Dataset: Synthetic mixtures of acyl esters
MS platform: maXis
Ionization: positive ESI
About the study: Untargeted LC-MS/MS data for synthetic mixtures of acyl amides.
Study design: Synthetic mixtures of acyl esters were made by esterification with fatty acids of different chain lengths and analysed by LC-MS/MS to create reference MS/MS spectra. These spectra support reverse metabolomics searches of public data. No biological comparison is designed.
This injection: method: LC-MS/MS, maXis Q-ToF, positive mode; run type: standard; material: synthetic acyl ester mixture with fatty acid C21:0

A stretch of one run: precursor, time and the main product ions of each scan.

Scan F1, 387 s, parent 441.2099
| Mass | RA |
| --- | --- |
| 181.0803 | 49 |
| 195.0974 | 57 |
| 209.0760 | 80 |
| 237.1080 | 100 |
| 253.1055 | 49 |
| 267.1175 | 42 |
| 311.1519 | 37 |
| 371.2899 | 60 |
| 439.1907 | 37 |
| 439.2370 | 77 |

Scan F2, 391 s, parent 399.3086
| Mass | RA |
| --- | --- |
| 193.0832 | 6 |
| 195.0992 | 6 |
| 207.0989 | 5 |
| 209.0782 | 13 |
| 311.1513 | 5 |
| 399.3070 | 100 |

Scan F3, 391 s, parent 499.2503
| Mass | RA |
| --- | --- |
| 181.0840 | 100 |
| 195.0982 | 76 |
| 209.0774 | 53 |
| 223.0938 | 92 |
| 251.1265 | 56 |
| 253.1064 | 44 |
| 311.1441 | 42 |
| 496.5706 | 48 |
| 497.2683 | 58 |
| 497.4114 | 64 |

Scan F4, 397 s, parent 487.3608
| Mass | RA |
| --- | --- |
| 195.0971 | 3 |
| 207.0983 | 3 |
| 255.1186 | 3 |
| 275.1306 | 3 |
| 485.2822 | 3 |
| 485.3488 | 5 |
| 487.3610 | 100 |

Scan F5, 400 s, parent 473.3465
| Mass | RA |
| --- | --- |
| 209.0778 | 6 |
| 255.1215 | 6 |
| 267.1228 | 6 |
| 285.0085 | 5 |
| 471.3349 | 5 |
| 473.3470 | 100 |

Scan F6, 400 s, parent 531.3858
| Mass | RA |
| --- | --- |
| 161.1326 | 3 |
| 181.0806 | 3 |
| 327.2247 | 9 |
| 329.1523 | 4 |
| 353.3411 | 3 |
| 528.4421 | 3 |
| 529.2910 | 3 |
| 529.3680 | 5 |
| 529.4576 | 20 |
| 531.3868 | 100 |

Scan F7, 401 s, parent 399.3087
| Mass | RA |
| --- | --- |
| 183.0667 | 5 |
| 237.1141 | 5 |
| 353.3422 | 10 |
| 397.2148 | 4 |
| 399.3084 | 100 |

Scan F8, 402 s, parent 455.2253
| Mass | RA |
| --- | --- |
| 163.0718 | 54 |
| 181.0801 | 69 |
| 187.0356 | 83 |
| 209.0770 | 100 |
| 267.1189 | 44 |
| 323.1385 | 51 |
| 452.3288 | 40 |
| 453.2196 | 69 |
| 453.3273 | 38 |
| 455.2248 | 60 |

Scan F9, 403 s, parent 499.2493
| Mass | RA |
| --- | --- |
| 179.0638 | 37 |
| 195.1042 | 44 |
| 209.0768 | 55 |
| 237.1117 | 100 |
| 251.1228 | 39 |
| 253.1454 | 40 |
| 255.1205 | 44 |
| 311.1841 | 46 |

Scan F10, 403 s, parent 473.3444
| Mass | RA |
| --- | --- |
| 165.0539 | 6 |
| 209.0775 | 8 |
| 211.0970 | 6 |
| 471.3222 | 6 |
| 471.3615 | 4 |
| 473.3453 | 100 |

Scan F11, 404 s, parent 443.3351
| Mass | RA |
| --- | --- |
| 181.0824 | 4 |
| 198.0796 | 3 |
| 209.0778 | 4 |
| 237.1097 | 4 |
| 251.1290 | 3 |
| 255.1271 | 5 |
| 311.1436 | 3 |
| 441.2745 | 4 |
| 441.3318 | 5 |
| 443.3362 | 100 |

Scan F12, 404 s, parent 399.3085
| Mass | RA |
| --- | --- |
| 177.0906 | 4 |
| 179.0693 | 5 |
| 193.0842 | 5 |
| 209.0766 | 5 |
| 223.0953 | 5 |
| 237.1094 | 5 |
| 255.1245 | 4 |
| 353.3432 | 7 |
| 399.3091 | 100 |

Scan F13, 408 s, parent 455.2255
| Mass | RA |
| --- | --- |
| 146.1155 | 61 |
| 179.1067 | 57 |
| 209.0782 | 75 |
| 223.0955 | 64 |
| 235.1301 | 49 |
| 237.1099 | 66 |
| 239.0869 | 48 |
| 267.1149 | 52 |
| 323.1461 | 61 |
| 325.1700 | 100 |

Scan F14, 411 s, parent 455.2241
| Mass | RA |
| --- | --- |
| 193.0820 | 96 |
| 209.0778 | 91 |
| 211.1003 | 59 |
| 237.1110 | 56 |
| 251.1268 | 59 |
| 253.1090 | 66 |
| 267.1219 | 100 |
| 309.1716 | 53 |
| 453.2484 | 88 |
| 455.2264 | 56 |

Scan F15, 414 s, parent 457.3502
| Mass | RA |
| --- | --- |
| 165.0498 | 7 |
| 181.0806 | 5 |
| 183.0628 | 6 |
| 209.0759 | 6 |
| 237.1087 | 5 |
| 267.1280 | 5 |
| 269.1336 | 6 |
| 457.3517 | 100 |

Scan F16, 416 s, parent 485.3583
| Mass | RA |
| --- | --- |
| 159.0389 | 19 |
| 178.0898 | 10 |
| 181.0798 | 13 |
| 197.0758 | 9 |
| 209.0772 | 16 |
| 237.1128 | 21 |
| 371.2892 | 100 |
| 372.2939 | 22 |
| 483.2646 | 11 |
| 485.3544 | 19 |

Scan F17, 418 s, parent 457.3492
| Mass | RA |
| --- | --- |
| 163.0717 | 4 |
| 179.0668 | 4 |
| 181.0808 | 5 |
| 193.0773 | 4 |
| 255.1213 | 4 |
| 293.1395 | 4 |
| 457.3500 | 100 |

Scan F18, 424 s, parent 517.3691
| Mass | RA |
| --- | --- |
| 166.0889 | 4 |
| 195.0999 | 5 |
| 197.0723 | 5 |
| 221.1192 | 4 |
| 255.1190 | 4 |
| 271.1191 | 4 |
| 515.2664 | 5 |
| 515.3565 | 9 |
| 515.4352 | 8 |
| 517.3723 | 100 |

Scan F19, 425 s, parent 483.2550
| Mass | RA |
| --- | --- |
| 179.1049 | 47 |
| 181.0843 | 46 |
| 209.0725 | 41 |
| 221.1136 | 39 |
| 223.0907 | 43 |
| 235.1288 | 49 |
| 237.1071 | 77 |
| 251.1226 | 45 |
| 295.1536 | 83 |
| 481.2394 | 100 |

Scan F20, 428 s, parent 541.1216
| Mass | RA |
| --- | --- |
| 167.0535 | 3 |
| 181.0848 | 3 |
| 209.0784 | 2 |
| 237.1124 | 3 |
| 239.0922 | 2 |
| 295.1508 | 3 |
| 299.0619 | 3 |
| 300.0631 | 3 |
| 301.0607 | 5 |
| 541.1203 | 100 |

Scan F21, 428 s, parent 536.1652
| Mass | RA |
| --- | --- |
| 149.0447 | 36 |
| 167.0555 | 38 |
| 281.0509 | 34 |
| 299.0618 | 100 |
| 300.0631 | 28 |
| 301.0571 | 13 |
| 344.9794 | 20 |
| 359.0234 | 14 |
| 415.0348 | 26 |
| 533.3834 | 19 |

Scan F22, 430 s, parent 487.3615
| Mass | RA |
| --- | --- |
| 181.0845 | 2 |
| 209.0801 | 3 |
| 235.1309 | 2 |
| 237.1064 | 2 |
| 305.1534 | 2 |
| 485.3476 | 5 |
| 487.3586 | 100 |

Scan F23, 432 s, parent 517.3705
| Mass | RA |
| --- | --- |
| 195.0997 | 6 |
| 221.1243 | 4 |
| 269.1382 | 3 |
| 515.2505 | 3 |
| 515.3595 | 11 |
| 515.4335 | 3 |
| 517.3723 | 100 |

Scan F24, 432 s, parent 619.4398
| Mass | RA |
| --- | --- |
| 393.9699 | 9 |
| 413.9778 | 6 |
| 455.9825 | 8 |
| 475.9931 | 17 |
| 477.9909 | 21 |
| 540.0061 | 60 |
| 558.0254 | 7 |
| 617.4247 | 8 |
| 617.5512 | 32 |
| 619.4396 | 100 |

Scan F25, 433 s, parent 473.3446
| Mass | RA |
| --- | --- |
| 209.0779 | 5 |
| 221.1120 | 3 |
| 269.1380 | 3 |
| 471.3325 | 9 |
| 473.3456 | 100 |

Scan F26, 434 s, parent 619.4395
| Mass | RA |
| --- | --- |
| 310.3105 | 8 |
| 328.3204 | 14 |
| 393.9688 | 14 |
| 455.9922 | 14 |
| 475.9986 | 9 |
| 477.9867 | 13 |
| 540.0054 | 55 |
| 558.0145 | 20 |
| 617.5408 | 28 |
| 619.4401 | 100 |

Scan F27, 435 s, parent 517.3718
| Mass | RA |
| --- | --- |
| 181.0860 | 4 |
| 197.0807 | 6 |
| 236.1356 | 3 |
| 515.3588 | 9 |
| 517.3703 | 100 |

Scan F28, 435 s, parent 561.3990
| Mass | RA |
| --- | --- |
| 158.0604 | 5 |
| 165.0505 | 4 |
| 181.0835 | 2 |
| 237.1049 | 3 |
| 559.2840 | 2 |
| 559.3694 | 7 |
| 559.4228 | 4 |
| 561.3976 | 100 |

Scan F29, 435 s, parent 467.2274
| Mass | RA |
| --- | --- |
| 235.1307 | 6 |
| 237.1078 | 8 |
| 465.2301 | 11 |
| 465.3915 | 100 |

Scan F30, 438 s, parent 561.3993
| Mass | RA |
| --- | --- |
| 197.0782 | 3 |
| 209.0805 | 4 |
| 545.5854 | 4 |
| 558.4910 | 4 |
| 559.3821 | 9 |
| 561.3975 | 100 |

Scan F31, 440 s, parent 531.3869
| Mass | RA |
| --- | --- |
| 179.1029 | 3 |
| 195.1000 | 3 |
| 197.0746 | 2 |
| 209.0770 | 4 |
| 211.0929 | 3 |
| 529.3677 | 3 |
| 529.4199 | 3 |
| 529.4518 | 4 |
| 531.3868 | 100 |

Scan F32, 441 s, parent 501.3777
| Mass | RA |
| --- | --- |
| 165.0858 | 4 |
| 181.0813 | 8 |
| 209.0764 | 7 |
| 237.1131 | 7 |
| 251.1602 | 5 |
| 295.1482 | 7 |
| 501.3750 | 100 |

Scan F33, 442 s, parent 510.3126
| Mass | RA |
| --- | --- |
| 193.0844 | 4 |
| 237.1087 | 4 |
| 248.1639 | 61 |
| 249.1660 | 11 |
| 267.1209 | 3 |
| 282.2827 | 5 |
| 371.2889 | 30 |
| 398.1862 | 12 |
| 399.1930 | 8 |
| 510.3118 | 100 |

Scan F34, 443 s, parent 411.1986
| Mass | RA |
| --- | --- |
| 158.1561 | 23 |
| 172.1738 | 15 |
| 179.0709 | 17 |
| 181.0827 | 12 |
| 197.0782 | 14 |
| 237.1088 | 24 |
| 340.3577 | 100 |
| 341.3650 | 28 |
| 351.1781 | 15 |
| 409.1811 | 20 |

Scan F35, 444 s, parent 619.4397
| Mass | RA |
| --- | --- |
| 328.3265 | 7 |
| 393.9666 | 8 |
| 413.9724 | 6 |
| 455.9830 | 9 |
| 475.9946 | 9 |
| 477.9907 | 15 |
| 540.0046 | 36 |
| 558.0107 | 13 |
| 617.5485 | 8 |
| 619.4403 | 100 |

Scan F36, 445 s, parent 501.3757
| Mass | RA |
| --- | --- |
| 163.0748 | 4 |
| 181.0785 | 3 |
| 183.0626 | 4 |
| 209.0767 | 4 |
| 223.0944 | 4 |
| 237.1095 | 4 |
| 239.0918 | 4 |
| 255.1226 | 4 |
| 295.1120 | 4 |
| 501.3794 | 100 |

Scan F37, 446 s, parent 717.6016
| Mass | RA |
| --- | --- |
| 153.0521 | 5 |
| 209.0775 | 5 |
| 289.2147 | 5 |
| 295.1518 | 5 |
| 311.1438 | 5 |
| 561.4843 | 7 |
| 715.4661 | 6 |
| 715.5413 | 8 |
| 715.6233 | 6 |
| 717.6017 | 100 |

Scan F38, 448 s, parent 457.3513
| Mass | RA |
| --- | --- |
| 179.0692 | 4 |
| 181.0831 | 4 |
| 197.0804 | 7 |
| 209.0787 | 5 |
| 237.1106 | 5 |
| 267.1154 | 5 |
| 455.3333 | 4 |
| 457.3497 | 100 |

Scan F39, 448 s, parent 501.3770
| Mass | RA |
| --- | --- |
| 179.0701 | 3 |
| 181.0846 | 3 |
| 197.0785 | 3 |
| 223.0919 | 3 |
| 237.1130 | 3 |
| 297.1272 | 4 |
| 499.2449 | 3 |
| 499.3623 | 3 |
| 501.3754 | 100 |

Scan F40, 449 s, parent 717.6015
| Mass | RA |
| --- | --- |
| 193.0806 | 7 |
| 209.0797 | 11 |
| 291.1603 | 6 |
| 329.1525 | 5 |
| 561.4874 | 12 |
| 655.5964 | 10 |
| 656.6021 | 5 |
| 714.6028 | 7 |
| 715.4879 | 9 |
| 717.6003 | 100 |

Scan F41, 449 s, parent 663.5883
| Mass | RA |
| --- | --- |
| 193.0815 | 5 |
| 197.0722 | 3 |
| 295.1422 | 3 |
| 307.1497 | 4 |
| 409.2942 | 4 |
| 661.3234 | 3 |
| 661.3957 | 4 |
| 661.4626 | 4 |
| 661.5197 | 4 |
| 663.5889 | 100 |

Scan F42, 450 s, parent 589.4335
| Mass | RA |
| --- | --- |
| 179.0697 | 4 |
| 209.0761 | 6 |
| 307.1893 | 6 |
| 329.1555 | 7 |
| 587.4623 | 7 |
| 589.4301 | 100 |

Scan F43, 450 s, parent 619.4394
| Mass | RA |
| --- | --- |
| 245.2257 | 8 |
| 263.2388 | 18 |
| 413.9714 | 6 |
| 475.9973 | 5 |
| 477.9990 | 7 |
| 540.0029 | 21 |
| 558.0128 | 9 |
| 617.4803 | 14 |
| 617.5471 | 7 |
| 619.4386 | 100 |

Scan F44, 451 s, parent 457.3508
| Mass | RA |
| --- | --- |
| 177.0899 | 3 |
| 180.0754 | 4 |
| 209.0811 | 5 |
| 253.1064 | 4 |
| 325.1614 | 3 |
| 455.2396 | 3 |
| 455.3341 | 5 |
| 457.3504 | 100 |

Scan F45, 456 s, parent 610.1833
| Mass | RA |
| --- | --- |
| 149.0437 | 16 |
| 167.0552 | 18 |
| 221.0833 | 25 |
| 239.0952 | 48 |
| 285.0093 | 53 |
| 299.0624 | 46 |
| 355.0702 | 100 |
| 356.0715 | 35 |
| 357.0685 | 22 |
| 418.9924 | 15 |

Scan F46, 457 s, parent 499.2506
| Mass | RA |
| --- | --- |
| 170.1542 | 89 |
| 177.0895 | 42 |
| 179.1029 | 46 |
| 181.0822 | 100 |
| 197.0762 | 44 |
| 223.0942 | 44 |
| 235.1313 | 48 |
| 237.1099 | 56 |
| 253.1361 | 44 |
| 499.2470 | 43 |

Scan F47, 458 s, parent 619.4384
| Mass | RA |
| --- | --- |
| 161.1315 | 5 |
| 245.2269 | 9 |
| 263.2370 | 11 |
| 475.9942 | 5 |
| 477.9944 | 8 |
| 540.0062 | 13 |
| 558.0136 | 11 |
| 617.4169 | 5 |
| 617.5076 | 14 |
| 619.4377 | 100 |

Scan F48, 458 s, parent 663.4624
| Mass | RA |
| --- | --- |
| 181.0782 | 6 |
| 209.0798 | 6 |
| 233.1463 | 4 |
| 295.1576 | 5 |
| 325.1538 | 5 |
| 341.1584 | 5 |
| 661.3099 | 5 |
| 661.4396 | 6 |
| 661.5323 | 6 |
| 663.4645 | 100 |

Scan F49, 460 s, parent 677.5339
| Mass | RA |
| --- | --- |
| 181.0807 | 6 |
| 343.2591 | 25 |
| 355.2098 | 28 |
| 355.2607 | 25 |
| 409.2931 | 10 |
| 465.3548 | 7 |
| 479.3761 | 13 |
| 675.3303 | 7 |
| 675.3763 | 7 |
| 677.5319 | 100 |

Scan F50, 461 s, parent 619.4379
| Mass | RA |
| --- | --- |
| 179.1796 | 3 |
| 245.2289 | 8 |
| 263.2368 | 7 |
| 415.9637 | 4 |
| 477.9974 | 4 |
| 540.0092 | 16 |
| 558.0185 | 4 |
| 617.4355 | 5 |
| 617.5134 | 11 |
| 619.4370 | 100 |

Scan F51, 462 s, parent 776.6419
| Mass | RA |
| --- | --- |
| 355.2635 | 100 |
| 356.2671 | 32 |
| 357.2679 | 4 |
| 373.2719 | 9 |
| 773.6606 | 12 |
| 774.6680 | 6 |

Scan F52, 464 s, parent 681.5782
| Mass | RA |
| --- | --- |
| 197.0764 | 5 |
| 343.2581 | 65 |
| 344.2613 | 16 |
| 355.2614 | 5 |
| 383.2900 | 6 |
| 678.4896 | 8 |
| 678.5309 | 11 |
| 679.4574 | 9 |
| 679.5350 | 5 |
| 681.5791 | 100 |

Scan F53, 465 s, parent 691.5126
| Mass | RA |
| --- | --- |
| 251.1256 | 20 |
| 365.1938 | 21 |
| 366.1982 | 4 |
| 463.3759 | 9 |
| 464.3774 | 3 |
| 577.4446 | 25 |
| 578.4478 | 9 |
| 688.4406 | 7 |
| 689.4487 | 3 |
| 691.5141 | 100 |

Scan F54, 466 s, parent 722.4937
| Mass | RA |
| --- | --- |
| 495.2659 | 28 |
| 496.2685 | 10 |
| 551.3293 | 33 |
| 552.3333 | 10 |
| 607.3918 | 34 |
| 608.3973 | 12 |
| 663.4547 | 21 |
| 664.4571 | 8 |
| 685.4363 | 100 |
| 686.4402 | 20 |

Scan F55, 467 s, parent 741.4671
| Mass | RA |
| --- | --- |
| 439.2079 | 21 |
| 495.2666 | 93 |
| 496.2699 | 30 |
| 551.3307 | 100 |
| 552.3287 | 30 |
| 553.3337 | 12 |
| 607.3901 | 90 |
| 608.3935 | 45 |
| 663.4527 | 54 |
| 664.4563 | 24 |

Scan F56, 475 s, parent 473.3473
| Mass | RA |
| --- | --- |
| 163.0727 | 3 |
| 209.0750 | 3 |
| 471.3279 | 9 |
| 473.3450 | 100 |

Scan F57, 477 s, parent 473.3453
| Mass | RA |
| --- | --- |
| 197.0806 | 5 |
| 471.3282 | 5 |
| 473.3448 | 100 |

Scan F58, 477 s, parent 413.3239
| Mass | RA |
| --- | --- |
| 209.0698 | 5 |
| 237.1085 | 6 |
| 413.3232 | 100 |

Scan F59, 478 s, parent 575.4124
| Mass | RA |
| --- | --- |
| 255.1227 | 3 |
| 275.1610 | 2 |
| 573.2830 | 3 |
| 573.3470 | 2 |
| 573.4052 | 3 |
| 573.4984 | 3 |
| 575.4143 | 100 |

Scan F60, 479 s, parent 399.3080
| Mass | RA |
| --- | --- |
| 397.2202 | 6 |
| 399.3072 | 100 |
